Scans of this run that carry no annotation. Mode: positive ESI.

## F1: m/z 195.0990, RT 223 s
strong (>30%): 195.098
weak (<5%): 98.978 125.066 149.097 179.119

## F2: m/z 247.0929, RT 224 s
strong (>30%): 76.954 93.073 159.083 164.065 187.100 189.092 229.176 237.103

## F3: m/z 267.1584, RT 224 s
strong (>30%): 177.126 208.091 213.097 232.141 241.073 247.081 250.160

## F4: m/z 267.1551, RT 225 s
strong (>30%): 267.156
medium (5-30%): 101.053 116.985 120.071 131.090 133.105 163.146 194.046 211.082 221.072 225.120 249.084 249.143 259.073

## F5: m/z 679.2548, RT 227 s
strong (>30%): 337.103 365.135
medium (5-30%): 338.107 366.136
weak (<5%): 133.094 189.129 217.118 243.093 321.218 335.172 337.184 367.139 369.217 373.077

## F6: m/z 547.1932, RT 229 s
strong (>30%): 337.101
medium (5-30%): 233.072 338.109
weak (<5%): 121.084 123.047 203.126 217.985 228.061 245.094 307.146 337.195 339.067 365.131 545.272

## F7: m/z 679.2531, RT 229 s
strong (>30%): 337.105 365.132
medium (5-30%): 335.167 338.100 366.095 366.138 367.145
weak (<5%): 227.150 295.145 317.165 335.126 351.209 365.194 375.177

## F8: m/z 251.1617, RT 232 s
strong (>30%): 191.117 191.144 193.081 233.150 235.099

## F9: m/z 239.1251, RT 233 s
strong (>30%): 163.073 239.123
medium (5-30%): 105.020 105.036 109.099 111.120 117.095 221.123 223.080
weak (<5%): 123.086 149.098

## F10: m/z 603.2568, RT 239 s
strong (>30%): 261.108 337.098 365.140 366.140
medium (5-30%): 95.055 161.094 273.120 275.201 307.673 308.878 349.173 365.026 365.091 366.169

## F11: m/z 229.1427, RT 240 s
strong (>30%): 229.139
medium (5-30%): 93.050 93.062 105.035 109.101 119.087 123.099 124.088 125.099 149.065 155.103 211.037 211.098 211.142

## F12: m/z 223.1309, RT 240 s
strong (>30%): 223.129
medium (5-30%): 123.118 130.994 217.087

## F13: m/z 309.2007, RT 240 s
strong (>30%): 291.162 307.190 309.199
medium (5-30%): 159.119 164.111 179.070 189.093 263.159 274.148 275.205 289.144 290.081 291.198 307.148

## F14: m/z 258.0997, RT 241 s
strong (>30%): 105.034 160.992 164.075 197.009 215.023 258.101
medium (5-30%): 106.036 163.073 191.051 211.019 219.019 239.061 240.105 240.142

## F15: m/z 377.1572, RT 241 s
strong (>30%): 105.031 160.986 258.101 295.082 313.087
medium (5-30%): 149.063 173.050 197.013 209.070 215.019 219.008 219.036 249.097 267.099

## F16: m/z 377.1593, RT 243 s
strong (>30%): 105.032 160.985 258.100 295.088 313.099
medium (5-30%): 105.014 149.063 163.075 179.006 191.057 209.070 215.020 249.102 260.102

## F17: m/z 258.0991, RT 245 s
strong (>30%): 160.988 163.072 164.077 215.022
medium (5-30%): 105.026 107.049 117.079 117.092 118.090 174.053 179.007 197.005 199.093 255.057

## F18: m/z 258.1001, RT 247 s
strong (>30%): 160.991 163.073 164.081 197.010 215.021
medium (5-30%): 105.036 117.091 118.097 178.994 189.046 216.025 239.126 240.131 258.097

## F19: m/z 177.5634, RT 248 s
strong (>30%): 91.041 97.060 105.071 149.105 159.102 159.121 161.125
medium (5-30%): 149.168

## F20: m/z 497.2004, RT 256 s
strong (>30%): 259.091 261.109
medium (5-30%): 260.103 262.114 377.154 437.177 497.201
weak (<5%): 157.101 160.991 261.058 262.081 317.115 317.138 469.167

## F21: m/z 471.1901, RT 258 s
strong (>30%): 233.072 261.111
medium (5-30%): 95.056 119.081 127.079 231.126 234.075 259.092 261.043 262.120 434.219 468.276 469.173 469.242

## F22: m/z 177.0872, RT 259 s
strong (>30%): 177.086
medium (5-30%): 146.585

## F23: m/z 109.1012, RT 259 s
strong (>30%): 109.100
medium (5-30%): 98.510

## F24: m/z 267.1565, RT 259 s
strong (>30%): 267.155
medium (5-30%): 109.100 133.015 159.101 191.159 248.092 249.151
weak (<5%): 179.110 221.031 229.134 264.074 265.133

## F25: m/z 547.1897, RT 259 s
strong (>30%): 337.102
medium (5-30%): 233.080 338.106
weak (<5%): 109.085 261.111 307.187 313.091 320.173 337.020 339.080 359.158 389.166 425.227 435.238

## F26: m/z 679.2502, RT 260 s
strong (>30%): 337.105 365.135
medium (5-30%): 338.105 366.139 471.197
weak (<5%): 336.957 337.009 353.189 365.210 367.137 367.201 383.134 471.120 472.208

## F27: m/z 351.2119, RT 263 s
strong (>30%): 351.212
weak (<5%): 107.070 111.083 137.089 149.044 161.095 168.035 177.089 215.094 259.081 317.164 340.663 349.162 349.207

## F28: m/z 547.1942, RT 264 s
strong (>30%): 337.103
medium (5-30%): 233.078 338.104
weak (<5%): 261.109 272.044 307.154 317.139 335.153 335.195 337.008 339.111 353.204 369.142 399.239

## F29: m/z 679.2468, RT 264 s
strong (>30%): 337.102 365.135
medium (5-30%): 351.211 352.217 353.226 366.138
weak (<5%): 285.101 289.171 335.185 337.016 338.093 338.118 351.111 365.054

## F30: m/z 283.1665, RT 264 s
strong (>30%): 107.053 227.201 283.163
medium (5-30%): 109.101 115.078 121.099 164.135 171.111 185.115 185.156 197.125 247.092 266.184 267.193

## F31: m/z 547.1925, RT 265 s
strong (>30%): 337.102
medium (5-30%): 233.080 234.090 338.109 545.340
weak (<5%): 93.070 171.081 221.202 233.117 255.050 323.184 351.217 433.217 545.259

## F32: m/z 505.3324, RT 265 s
strong (>30%): 505.330
medium (5-30%): 150.072 167.059 181.124 189.098 220.082 261.107 265.145 267.154 295.161 322.128 408.248 503.231 503.299

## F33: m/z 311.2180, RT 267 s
strong (>30%): 139.111 293.203
medium (5-30%): 155.112 187.113 195.138 203.133 205.125 256.057 273.175 275.205 293.122 295.140 295.225 309.175

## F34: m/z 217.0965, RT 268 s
strong (>30%): 111.046 143.067 162.983 177.090 178.996 181.076 197.015 198.991 215.008 215.030
medium (5-30%): 138.132

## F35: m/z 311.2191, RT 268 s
strong (>30%): 116.004 254.056 275.193 293.207 311.216
medium (5-30%): 102.024 151.108 183.116 184.959 188.114 191.140 257.143 277.198 291.198

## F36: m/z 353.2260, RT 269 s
strong (>30%): 351.207 353.226
medium (5-30%): 107.053 233.118 351.129 351.170
weak (<5%): 159.114 183.116 197.003 291.194 316.041 324.076 330.017 335.201

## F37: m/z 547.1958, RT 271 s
strong (>30%): 337.101 338.109
medium (5-30%): 233.079 234.088
weak (<5%): 233.024 257.148 261.102 281.168 335.218 338.170 339.115 345.189 526.298 532.194

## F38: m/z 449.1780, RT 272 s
strong (>30%): 449.179
medium (5-30%): 225.111 245.133 261.110 333.096 334.096 447.253
weak (<5%): 153.087 177.057 219.104 229.079 232.129 241.143 431.228

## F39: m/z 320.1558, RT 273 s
strong (>30%): 320.157
medium (5-30%): 121.060 149.044 151.100 155.085 175.070 177.086 206.057 250.094 251.126 261.137 285.160 301.191 302.132

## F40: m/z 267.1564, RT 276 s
strong (>30%): 267.153
medium (5-30%): 95.073 99.080 192.148 203.046 207.129 211.062 223.173 232.138 239.008 239.151 249.160 251.175 251.213

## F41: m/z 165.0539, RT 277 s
strong (>30%): 121.025 165.052
medium (5-30%): 94.074 105.032 106.042 123.042

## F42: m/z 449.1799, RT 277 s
strong (>30%): 149.064 159.118 163.110 191.087 193.100 211.082 229.070 264.954 287.083 411.142 429.234 447.158 447.214 447.270

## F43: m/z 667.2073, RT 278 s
strong (>30%): 337.105 338.102 351.215 353.098
medium (5-30%): 125.100 337.023 351.179 353.236 354.072 365.121 369.197 392.056 665.357 665.407

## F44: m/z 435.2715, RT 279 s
strong (>30%): 435.276
medium (5-30%): 95.092 125.091 167.101 214.997 227.070 229.110 231.130 234.078 296.097 357.106 373.232 433.228 433.267

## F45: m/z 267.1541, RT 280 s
strong (>30%): 110.108 111.085 113.097 119.080 149.044 162.059 173.072 178.992 197.015 224.098 225.059 248.122 249.148 251.192

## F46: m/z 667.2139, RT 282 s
strong (>30%): 337.101 353.100
medium (5-30%): 335.211 337.177 338.102 353.191 354.104 609.253
weak (<5%): 249.165 287.167 351.192 355.119 365.126 549.229

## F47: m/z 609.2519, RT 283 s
strong (>30%): 609.252
medium (5-30%): 115.078 267.157 277.076 293.174 337.084 337.101 365.117 365.148 366.124 398.170 489.205 549.247 607.307

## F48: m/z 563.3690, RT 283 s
strong (>30%): 563.372
medium (5-30%): 337.112 353.097
weak (<5%): 167.093 183.114 197.011 217.134 233.087 251.128 280.109 321.136 325.214 561.272 561.325

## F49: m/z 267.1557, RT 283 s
strong (>30%): 95.043 105.026 109.106 111.123 129.053 135.083 165.099 187.119 197.001 223.054 227.137 231.187 233.189 249.161

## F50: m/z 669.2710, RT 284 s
strong (>30%): 669.275
medium (5-30%): 169.102 227.142 337.105 353.101 369.181 489.219 549.229 550.233 609.259 610.257
weak (<5%): 338.112 353.203 365.128

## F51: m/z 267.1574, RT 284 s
strong (>30%): 109.100 193.111 197.011 209.120 210.089 248.256 249.186
medium (5-30%): 193.907

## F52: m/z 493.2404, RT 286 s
strong (>30%): 493.238
medium (5-30%): 120.050 227.152 251.104 261.120 265.140 269.130 285.066 333.044 337.094 376.148 379.186 433.296 491.265

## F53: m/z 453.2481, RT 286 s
strong (>30%): 233.082 451.264 453.252
medium (5-30%): 177.125 207.034 233.040 235.122 241.079 261.106 273.043 314.101 377.225 413.211 451.217

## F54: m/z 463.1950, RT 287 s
strong (>30%): 463.194
medium (5-30%): 233.071 347.106
weak (<5%): 107.047 113.065 217.253 221.118 241.128 259.138 348.124 377.206 379.157 461.164 461.236

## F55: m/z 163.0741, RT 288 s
strong (>30%): 163.073
medium (5-30%): 91.054 105.017 105.036
weak (<5%): 104.991

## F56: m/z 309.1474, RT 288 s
strong (>30%): 107.041 153.042 155.084 162.064 163.073 191.064 201.086 223.128 234.058 234.078 235.065 277.128 291.192 307.183

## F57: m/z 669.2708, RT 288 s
strong (>30%): 669.269
medium (5-30%): 161.098 227.141 245.157 337.107 353.229 365.138 489.214 490.210 549.198 609.258 610.261 667.303 667.338

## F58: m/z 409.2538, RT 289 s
strong (>30%): 409.258
medium (5-30%): 99.078 127.044 127.108 151.068 173.060 180.138 237.110 297.030 333.169 373.205 393.157 407.105 407.248

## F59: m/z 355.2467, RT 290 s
strong (>30%): 353.226
medium (5-30%): 91.050 97.099 149.116 150.049 159.113 163.080 165.080 167.104 171.092 269.074 303.182 309.154 335.220

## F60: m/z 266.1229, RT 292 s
strong (>30%): 95.084 113.074 161.138 163.073 171.144 189.093 194.083 215.002 219.169 233.127 247.212 249.181
medium (5-30%): 109.075

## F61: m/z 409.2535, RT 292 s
strong (>30%): 150.044 168.070 175.009 225.060 251.139 270.147 288.148 321.243 324.127 329.086 375.201 375.305 390.201 407.214

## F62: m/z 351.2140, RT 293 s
strong (>30%): 175.121 185.086 195.101 239.121 349.168 349.207
medium (5-30%): 96.085 141.094 173.143 249.131 261.229 263.070 293.130 332.226

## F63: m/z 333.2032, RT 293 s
strong (>30%): 149.058 333.202
medium (5-30%): 127.106 150.059 195.133 279.225 285.059 331.177
weak (<5%): 121.106 123.068 125.047 125.092 199.138 296.240

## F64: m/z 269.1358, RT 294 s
strong (>30%): 111.076 127.155 142.092 163.069 171.140 173.080 175.063 181.090 207.132 213.070 224.815 235.173 252.208 253.169

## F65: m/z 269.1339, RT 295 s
strong (>30%): 93.068 123.117 159.113 177.135 213.078 218.064 223.201 231.085 246.042 251.142 251.193 263.086 267.141 267.199

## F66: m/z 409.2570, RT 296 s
strong (>30%): 409.255
medium (5-30%): 321.239 407.198 407.245
weak (<5%): 97.103 127.104 159.085 162.106 163.069 231.778 279.156 302.065 369.080 407.157

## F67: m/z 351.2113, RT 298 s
strong (>30%): 351.210
medium (5-30%): 101.059 107.088 114.086 143.075 175.128 209.122 225.123 275.165 277.227 303.215 315.231 326.173 349.212

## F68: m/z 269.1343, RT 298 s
strong (>30%): 269.137
medium (5-30%): 106.030 121.102 161.126 181.125 196.109 231.048 250.151 251.159 251.186 252.168 266.055 267.050 267.163

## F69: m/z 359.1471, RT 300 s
strong (>30%): 163.077
medium (5-30%): 153.090 163.040 164.075 168.089 178.133 179.082 243.075 279.198 323.249 341.195 342.178 343.208 357.154

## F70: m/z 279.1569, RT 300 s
strong (>30%): 279.154
medium (5-30%): 95.087 109.107 141.125 181.036 193.123 195.134 221.122 233.216 237.175 240.125 261.158 277.161 277.200

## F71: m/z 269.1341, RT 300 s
strong (>30%): 269.136
medium (5-30%): 93.073 113.099 123.042 149.056 165.159 170.122 177.130 195.118 225.135 245.048 251.162 267.048 267.158

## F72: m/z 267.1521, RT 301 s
strong (>30%): 267.154
medium (5-30%): 99.044 129.026 161.099 197.015 203.099 205.100 209.110 249.046 249.089 249.142 250.147
weak (<5%): 155.015

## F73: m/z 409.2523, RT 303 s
strong (>30%): 407.223 409.254
medium (5-30%): 195.124 203.059 207.143 215.024 225.093 239.136 261.108 265.138 283.010 285.946 294.156 348.188

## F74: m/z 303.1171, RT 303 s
strong (>30%): 303.120
medium (5-30%): 145.041 146.085 159.114 215.023 233.115 259.058 267.107 267.198 275.145 277.082 285.026 286.244 301.184

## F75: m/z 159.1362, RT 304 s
strong (>30%): 159.136
medium (5-30%): 89.062 97.092 99.086 103.076 141.094
weak (<5%): 81.066 83.050 103.879 105.068

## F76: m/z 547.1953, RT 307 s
strong (>30%): 337.103
medium (5-30%): 233.081 335.149 335.222 338.111 545.348
weak (<5%): 107.088 234.087 275.064 303.102 307.187 318.060 339.107 433.910

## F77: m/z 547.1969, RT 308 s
strong (>30%): 337.106
medium (5-30%): 233.079 337.046 338.111 545.339
weak (<5%): 156.028 167.109 234.075 262.122 301.100 306.214 337.021 339.100 513.240

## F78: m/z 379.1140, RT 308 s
strong (>30%): 379.109
medium (5-30%): 105.034 183.134 193.055 207.102 211.101 215.143 219.119 261.095 301.111 320.216 363.216 377.182 377.225

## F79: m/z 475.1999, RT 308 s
strong (>30%): 105.029 149.001 163.074 233.077 239.072 262.110 265.136 275.124 276.099 321.074 355.168 361.132 415.188 458.270

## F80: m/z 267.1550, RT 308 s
strong (>30%): 267.153
medium (5-30%): 107.069 160.988 238.991 241.072 245.094 249.178 251.182 265.179
weak (<5%): 249.118 249.146 251.207 253.123

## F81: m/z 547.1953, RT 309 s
strong (>30%): 337.105
medium (5-30%): 233.080 337.026 338.106 339.113
weak (<5%): 233.052 234.125 289.139 337.218 361.204 369.225 545.166 545.302 545.344

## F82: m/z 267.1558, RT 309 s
strong (>30%): 267.153
medium (5-30%): 81.071 97.099 107.076 109.101 163.057 195.068 209.059 215.023 215.148 231.064 247.160 249.141
weak (<5%): 159.056

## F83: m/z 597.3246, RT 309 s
strong (>30%): 281.134 299.235 338.111 389.157 409.221 595.275 595.319 595.355
medium (5-30%): 176.119 192.147 287.098 337.092 433.946 594.324

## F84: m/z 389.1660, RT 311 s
strong (>30%): 190.953 341.127 359.149 377.115
medium (5-30%): 136.923 163.010 163.072 167.033 172.941 277.197 299.082 343.085 366.165 371.194

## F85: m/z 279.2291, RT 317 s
strong (>30%): 99.073 105.051 107.092 127.107 153.127 163.075 178.169 198.093 219.208 233.148 244.064 255.069 263.194 277.121

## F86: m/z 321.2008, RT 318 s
strong (>30%): 173.070 176.084 179.104 200.124 204.139 233.074 261.089 262.112 263.074 282.062 305.161 305.241 319.198 319.297

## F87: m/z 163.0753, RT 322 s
strong (>30%): 163.073
medium (5-30%): 105.019 106.038
weak (<5%): 108.023

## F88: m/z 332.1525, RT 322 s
strong (>30%): 149.059
medium (5-30%): 150.042 150.070 161.039 173.109 174.098 231.074 231.164 260.089 269.105 295.226 315.126 330.282 332.157

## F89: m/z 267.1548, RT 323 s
strong (>30%): 267.158
medium (5-30%): 107.078 150.052 155.067 189.023 209.139 213.078 225.110 231.214 249.169 251.123 251.178 251.204 265.186

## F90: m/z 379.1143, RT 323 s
strong (>30%): 150.037 167.138 196.075 208.145 253.134 265.082 274.064 276.216 279.210 313.162 313.293 361.293 377.232 377.310

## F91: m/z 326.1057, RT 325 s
strong (>30%): 105.032 149.058
medium (5-30%): 123.041 149.035 153.090 155.113 200.050 207.217 307.256 308.161 308.235 309.200 309.238 311.069

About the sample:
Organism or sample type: Homo sapiens
Mass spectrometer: maXis
Study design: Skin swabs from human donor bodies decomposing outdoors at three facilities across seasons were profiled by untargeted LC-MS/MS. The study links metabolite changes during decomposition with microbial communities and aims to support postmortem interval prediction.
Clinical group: deceased
Treatment: decomposition of donor body outdoors
Material: skin swab
Extract: 80% methanol
Method: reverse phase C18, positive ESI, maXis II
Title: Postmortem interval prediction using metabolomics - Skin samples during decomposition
